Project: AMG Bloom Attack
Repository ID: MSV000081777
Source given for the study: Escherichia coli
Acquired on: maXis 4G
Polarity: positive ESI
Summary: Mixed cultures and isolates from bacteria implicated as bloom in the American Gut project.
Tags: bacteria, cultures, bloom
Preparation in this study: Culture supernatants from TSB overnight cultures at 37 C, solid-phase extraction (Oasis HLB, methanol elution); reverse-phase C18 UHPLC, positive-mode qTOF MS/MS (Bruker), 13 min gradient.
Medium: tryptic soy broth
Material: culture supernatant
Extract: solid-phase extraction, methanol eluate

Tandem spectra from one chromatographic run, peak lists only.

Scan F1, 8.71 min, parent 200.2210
200.224 | 999 / 185.952 | 77 / 177.045 | 129
145.080 | 121 / 133.968 | 105 / 120.072 | 97
115.955 | 81 / 107.071 | 77 / 97.059 | 77
90.970 | 97 / 80.946 | 105

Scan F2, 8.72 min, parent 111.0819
111.082 | 999 / 109.067 | 59 / 107.009 | 109
106.006 | 570 / 98.000 | 69 / 97.002 | 893
93.950 | 74 / 87.999 | 254 / 83.989 | 74

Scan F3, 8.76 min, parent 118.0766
118.077 | 999 / 77.927 | 88 / 76.922 | 97

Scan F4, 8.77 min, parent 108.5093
106.005 | 999 / 98.942 | 676

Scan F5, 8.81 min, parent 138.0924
138.089 | 999 / 127.039 | 71 / 123.052 | 88
121.067 | 63 / 119.946 | 96 / 96.073 | 60
95.055 | 71

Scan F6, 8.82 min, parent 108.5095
108.070 | 999 / 108.054 | 737 / 107.959 | 442

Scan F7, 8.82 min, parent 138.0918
138.093 | 999 / 122.072 | 71 / 121.057 | 301
105.099 | 84 / 97.070 | 226 / 93.058 | 109
81.052 | 79 / 80.942 | 71

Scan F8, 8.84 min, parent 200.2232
200.222 | 999 / 172.144 | 92 / 161.101 | 72
159.053 | 92 / 119.058 | 72 / 80.943 | 123

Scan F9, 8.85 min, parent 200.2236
200.223 | 999 / 184.114 | 76 / 170.068 | 88
158.058 | 100 / 142.113 | 100 / 140.057 | 104
132.071 | 88 / 123.107 | 68

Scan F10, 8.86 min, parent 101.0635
101.525 | 39 / 101.064 | 999

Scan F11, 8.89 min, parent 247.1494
208.151 | 76 / 188.077 | 43 / 125.084 | 137
124.080 | 999 / 107.955 | 46 / 107.050 | 76
83.053 | 48 / 80.941 | 115

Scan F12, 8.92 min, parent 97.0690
97.069 | 999 / 88.867 | 70

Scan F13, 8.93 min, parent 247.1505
247.148 | 121 / 189.106 | 58 / 165.104 | 73
148.075 | 113 / 125.084 | 56 / 124.079 | 999
80.940 | 76

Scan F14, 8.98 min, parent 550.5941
550.594 | 999 / 530.462 | 8 / 506.547 | 6
506.317 | 6 / 503.278 | 5 / 463.050 | 5
299.331 | 18 / 298.328 | 105 / 296.311 | 34
253.084 | 6 / 247.083 | 7 / 238.081 | 5
190.891 | 10 / 186.069 | 9 / 107.957 | 7
90.973 | 10

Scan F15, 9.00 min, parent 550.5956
550.594 | 999 / 547.323 | 6 / 492.065 | 5
356.016 | 6 / 335.038 | 6 / 299.327 | 22
298.328 | 132 / 298.283 | 6 / 296.319 | 8
124.072 | 6 / 99.030 | 5 / 85.093 | 5
80.941 | 9

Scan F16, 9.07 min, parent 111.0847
111.084 | 999 / 109.012 | 77 / 106.009 | 232
101.008 | 84 / 98.000 | 115 / 97.006 | 286
94.061 | 61 / 87.999 | 300 / 84.047 | 66
83.057 | 54

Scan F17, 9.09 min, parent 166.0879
166.089 | 999 / 148.076 | 63 / 125.069 | 126
124.080 | 938

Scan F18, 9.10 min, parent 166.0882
166.089 | 999 / 148.080 | 56 / 139.115 | 41
125.065 | 125 / 124.080 | 997 / 124.037 | 44
84.038 | 61 / 81.036 | 42

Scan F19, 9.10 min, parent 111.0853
111.086 | 999 / 109.012 | 61 / 107.005 | 124
106.009 | 269 / 98.002 | 75 / 97.005 | 294
88.000 | 138

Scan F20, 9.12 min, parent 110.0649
110.066 | 999 / 106.010 | 68 / 97.996 | 49
97.003 | 246 / 93.040 | 64 / 87.997 | 62

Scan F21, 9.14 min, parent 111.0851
111.086 | 999 / 109.009 | 32 / 107.002 | 32
106.036 | 18 / 106.011 | 273 / 97.003 | 184
92.045 | 31 / 87.998 | 55

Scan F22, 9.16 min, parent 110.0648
110.065 | 999 / 106.009 | 199 / 100.009 | 45
97.005 | 63 / 95.947 | 53 / 87.999 | 43

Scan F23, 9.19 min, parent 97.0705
97.070 | 999 / 96.066 | 103 / 96.038 | 82

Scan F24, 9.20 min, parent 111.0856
111.084 | 999 / 107.007 | 138 / 106.009 | 299
98.002 | 158 / 97.004 | 635 / 88.995 | 38
88.975 | 53 / 87.999 | 125

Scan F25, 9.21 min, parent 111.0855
111.086 | 999 / 107.010 | 144 / 106.008 | 388
98.003 | 164 / 97.004 | 382 / 92.043 | 37
88.997 | 101 / 88.000 | 168

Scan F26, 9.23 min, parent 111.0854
111.086 | 999 / 106.007 | 265 / 98.005 | 40
97.004 | 302 / 94.062 | 25 / 93.038 | 34
78.990 | 56

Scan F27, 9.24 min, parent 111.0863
111.086 | 999 / 106.009 | 362 / 97.004 | 132
89.997 | 46 / 88.004 | 134 / 84.074 | 44
82.926 | 23 / 74.934 | 48

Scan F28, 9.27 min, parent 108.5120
98.950 | 999

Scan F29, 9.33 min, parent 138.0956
138.097 | 999 / 121.068 | 109 / 106.066 | 72
97.075 | 58 / 96.051 | 92 / 95.069 | 107
95.054 | 66 / 93.068 | 66 / 83.055 | 52
80.946 | 60

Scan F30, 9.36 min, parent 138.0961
138.097 | 999 / 121.073 | 107 / 120.051 | 80
108.063 | 57 / 107.054 | 54 / 103.052 | 94

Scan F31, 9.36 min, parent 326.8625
325.317 | 119 / 325.241 | 100 / 325.182 | 190
313.162 | 95 / 279.912 | 124 / 270.027 | 86
261.887 | 90 / 258.069 | 95 / 252.739 | 119
244.104 | 81 / 233.892 | 81 / 231.178 | 105
228.878 | 114 / 194.091 | 90 / 169.125 | 171
160.066 | 95 / 97.098 | 114 / 90.973 | 999

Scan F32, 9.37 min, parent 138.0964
138.095 | 999 / 123.062 | 73 / 121.071 | 68
121.055 | 84 / 120.074 | 43 / 119.850 | 46
119.055 | 46

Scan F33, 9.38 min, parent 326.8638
325.336 | 109 / 325.264 | 165 / 325.192 | 195
324.657 | 104 / 279.894 | 126 / 263.878 | 117
261.892 | 204 / 238.058 | 152 / 232.888 | 109
232.040 | 126 / 217.887 | 161 / 203.121 | 109
186.082 | 195 / 173.067 | 122 / 158.956 | 169
146.058 | 109 / 115.956 | 117 / 90.972 | 999

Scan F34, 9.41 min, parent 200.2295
200.230 | 999 / 179.962 | 92 / 144.054 | 114
143.066 | 88 / 128.132 | 76 / 118.041 | 88
117.094 | 61 / 112.112 | 57 / 98.099 | 114
95.075 | 103 / 82.943 | 126 / 80.942 | 122

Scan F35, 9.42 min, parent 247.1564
247.156 | 254 / 235.127 | 60 / 232.025 | 41
210.066 | 60 / 206.136 | 41 / 204.106 | 68
199.978 | 54 / 181.971 | 60 / 180.175 | 47
176.990 | 52 / 176.098 | 43 / 163.921 | 91
152.118 | 41 / 149.082 | 41 / 145.066 | 41
125.082 | 95 / 124.082 | 999 / 80.944 | 109

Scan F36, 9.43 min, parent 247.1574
247.159 | 77 / 229.125 | 91 / 206.154 | 53
204.140 | 46 / 190.036 | 52 / 164.076 | 46
125.083 | 103 / 124.150 | 71 / 124.083 | 999
80.980 | 62 / 80.943 | 159

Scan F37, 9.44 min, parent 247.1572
247.154 | 176 / 206.135 | 61 / 189.106 | 68
188.112 | 40 / 185.898 | 47 / 166.068 | 51
162.892 | 42 / 159.062 | 40 / 148.083 | 101
125.086 | 79 / 124.082 | 999 / 107.056 | 59
80.945 | 114

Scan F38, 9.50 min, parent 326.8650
325.264 | 96 / 285.178 | 149 / 279.892 | 92
271.160 | 85 / 270.125 | 103 / 263.888 | 153
261.880 | 146 / 258.883 | 128 / 243.873 | 100
226.154 | 153 / 186.214 | 103 / 176.965 | 174
158.953 | 117 / 156.007 | 78 / 154.068 | 114
125.063 | 78 / 116.066 | 82 / 90.973 | 999

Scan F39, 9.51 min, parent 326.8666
325.246 | 73 / 325.170 | 64 / 325.109 | 76
279.086 | 105 / 263.889 | 99 / 261.893 | 223
258.118 | 67 / 253.898 | 64 / 243.873 | 83
205.103 | 121 / 192.865 | 67 / 190.894 | 153
179.827 | 111 / 158.959 | 251 / 116.968 | 76
108.986 | 95 / 90.974 | 999 / 83.083 | 118

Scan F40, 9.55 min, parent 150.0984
150.096 | 999 / 133.075 | 170 / 132.087 | 114
124.084 | 90 / 116.962 | 95 / 111.059 | 180
110.061 | 76 / 109.073 | 76 / 106.054 | 85
83.060 | 133 / 82.064 | 52

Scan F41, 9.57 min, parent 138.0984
138.101 | 999 / 123.081 | 37 / 121.060 | 148
121.017 | 28 / 119.058 | 61 / 114.085 | 35
109.082 | 43 / 97.072 | 67 / 96.078 | 52
95.055 | 28 / 94.024 | 33 / 82.064 | 67

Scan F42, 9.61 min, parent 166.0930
166.092 | 999 / 126.078 | 37 / 125.070 | 57
124.083 | 655 / 122.068 | 30 / 83.059 | 45
82.948 | 31

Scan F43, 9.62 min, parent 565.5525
565.553 | 464 / 563.366 | 47 / 328.332 | 92
327.326 | 359 / 311.301 | 200 / 311.229 | 45
310.304 | 999 / 310.256 | 74 / 309.321 | 262
300.306 | 147 / 299.334 | 81 / 299.296 | 487
283.276 | 195 / 282.272 | 875 / 281.288 | 235
246.050 | 47 / 158.959 | 103 / 90.975 | 80

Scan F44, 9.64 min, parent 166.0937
166.094 | 754 / 148.084 | 63 / 125.082 | 89
124.082 | 999 / 95.058 | 48

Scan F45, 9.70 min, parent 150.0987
150.099 | 999 / 137.095 | 69 / 133.066 | 50
123.087 | 111 / 110.073 | 86 / 110.052 | 53
109.070 | 97 / 95.056 | 53 / 92.049 | 86
83.059 | 75 / 80.952 | 80

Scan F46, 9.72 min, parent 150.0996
150.099 | 999 / 136.098 | 82 / 132.077 | 41
123.092 | 56 / 121.078 | 44 / 120.988 | 70
116.968 | 108 / 110.067 | 88 / 109.071 | 88
108.903 | 38 / 107.060 | 62 / 91.937 | 62
82.943 | 164

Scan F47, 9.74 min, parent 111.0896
111.090 | 999 / 109.015 | 32 / 106.011 | 168
98.999 | 46 / 98.005 | 82 / 97.007 | 96
96.006 | 42 / 89.002 | 75 / 88.004 | 112

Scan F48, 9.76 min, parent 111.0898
111.089 | 999 / 109.037 | 20 / 106.014 | 126
98.008 | 29 / 97.007 | 28 / 93.041 | 25

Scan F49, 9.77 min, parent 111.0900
111.090 | 999 / 109.017 | 26 / 107.012 | 35
106.014 | 45 / 105.986 | 35 / 98.006 | 38
97.006 | 69 / 93.045 | 23 / 88.003 | 29

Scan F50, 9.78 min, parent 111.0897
111.091 | 999 / 106.014 | 113 / 97.009 | 179
88.006 | 46

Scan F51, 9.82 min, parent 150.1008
150.099 | 999 / 133.075 | 60 / 124.083 | 87
121.076 | 90 / 119.057 | 77 / 110.073 | 316
109.076 | 213 / 105.067 | 63 / 97.074 | 90
92.057 | 107 / 80.945 | 230

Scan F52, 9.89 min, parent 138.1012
138.100 | 999 / 123.071 | 53 / 122.089 | 60
121.065 | 60 / 120.060 | 69 / 109.061 | 49
96.077 | 44 / 82.063 | 39

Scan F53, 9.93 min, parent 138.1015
138.102 | 999 / 122.084 | 23 / 111.068 | 16
110.070 | 53 / 109.073 | 37 / 99.066 | 35
98.099 | 27 / 95.060 | 37 / 81.033 | 27

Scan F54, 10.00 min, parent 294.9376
293.173 | 57 / 293.077 | 57 / 254.286 | 85
228.145 | 46 / 226.951 | 346 / 225.114 | 41
216.150 | 44 / 214.111 | 49 / 213.105 | 119
210.100 | 80 / 194.128 | 49 / 172.084 | 85
163.109 | 54 / 160.113 | 70 / 158.964 | 689
147.097 | 49 / 90.975 | 999 / 84.093 | 62

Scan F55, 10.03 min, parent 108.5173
107.014 | 152 / 106.016 | 609 / 103.954 | 79
101.965 | 68 / 99.947 | 51 / 98.004 | 168
97.952 | 60 / 97.939 | 46 / 97.009 | 961
96.010 | 999 / 88.004 | 257 / 87.004 | 531

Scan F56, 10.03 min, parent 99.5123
98.007 | 181 / 97.009 | 999 / 88.004 | 384

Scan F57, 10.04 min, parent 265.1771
259.899 | 79 / 258.887 | 127 / 226.876 | 87
208.114 | 107 / 207.124 | 999 / 206.137 | 370
202.876 | 115 / 199.976 | 64 / 193.890 | 69
192.916 | 87 / 191.978 | 66 / 170.882 | 76
166.103 | 245 / 165.113 | 823 / 149.093 | 158
148.086 | 464 / 125.076 | 69 / 124.085 | 298

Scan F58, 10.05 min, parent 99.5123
98.007 | 116 / 97.009 | 999 / 96.010 | 181
88.005 | 257 / 87.004 | 155 / 78.997 | 43

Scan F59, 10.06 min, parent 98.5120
97.009 | 676 / 96.009 | 999 / 95.014 | 49
95.001 | 45 / 90.950 | 86 / 89.001 | 43
88.006 | 163 / 87.005 | 945 / 86.007 | 94
84.998 | 61 / 78.000 | 92

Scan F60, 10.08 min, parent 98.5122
97.010 | 302 / 96.010 | 999 / 90.949 | 61
88.023 | 42 / 88.004 | 77 / 87.004 | 819
78.000 | 79
